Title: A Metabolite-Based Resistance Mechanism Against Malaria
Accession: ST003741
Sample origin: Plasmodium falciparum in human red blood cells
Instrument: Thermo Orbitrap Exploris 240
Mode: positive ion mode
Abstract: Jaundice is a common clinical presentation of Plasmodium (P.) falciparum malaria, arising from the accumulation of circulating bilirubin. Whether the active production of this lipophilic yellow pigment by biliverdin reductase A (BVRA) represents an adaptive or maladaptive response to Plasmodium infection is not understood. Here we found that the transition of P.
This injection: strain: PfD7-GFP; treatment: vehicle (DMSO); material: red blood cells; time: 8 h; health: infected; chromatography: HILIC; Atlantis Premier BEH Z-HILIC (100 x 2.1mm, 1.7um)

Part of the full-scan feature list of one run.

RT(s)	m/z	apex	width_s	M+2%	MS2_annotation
57	489.379	1.6e6	3	-
57	371.290	1.6e6	4	-
57	545.441	1.5e6	4	-
57	114.091	1.5e6	6	-	C6H12NO+
57	362.279	1.4e6	3	-
57	277.104	1.2e6	3	-
57	249.225	1.1e6	3	-
57	529.398	1.1e6	3	-
57	361.139	1.1e6	6	-
57	559.457	1.0e6	4	-
57	471.306	9.2e5	4	-
57	284.206	9.0e5	4	-
57	322.211	7.9e5	3	-
57	245.185	7.7e5	4	-
57	499.337	7.6e5	4	-
57	212.149	6.9e5	3	-
57	629.400	6.2e5	4	-
58	315.203	2.6e6	4	-
58	293.190	1.8e6	4	-
58	585.373	1.5e6	4	-
58	184.985	1.5e6	9	-
58	529.384	8.3e5	6	-	C28H53N2O7+
59	265.196	3.5e6	5	-
60	199.156	7.6e5	6	-
61	221.169	8.5e6	7	-
61	441.331	1.6e6	7	4	C24H45N2O5+
61	384.771	8.6e5	10	-
62	485.358	6.4e6	6	4	C26H49N2O6+
62	300.201	6.1e6	4	-	C12H30NO7+
62	170.117	1.5e6	4	-	C9H16NO2+
62	446.238	1.4e6	5	-	C21H36NO9+
62	521.334	9.5e5	6	37
62	188.128	9.1e5	4	-
62	321.130	9.0e5	4	-
62	210.110	6.2e5	4	-
63	243.182	2.3e7	7	-
63	217.104	6.3e5	6	-
64	302.196	1.3e7	7	-
64	258.169	1.6e6	7	-	C13H24NO4+
64	240.180	1.2e6	13	-
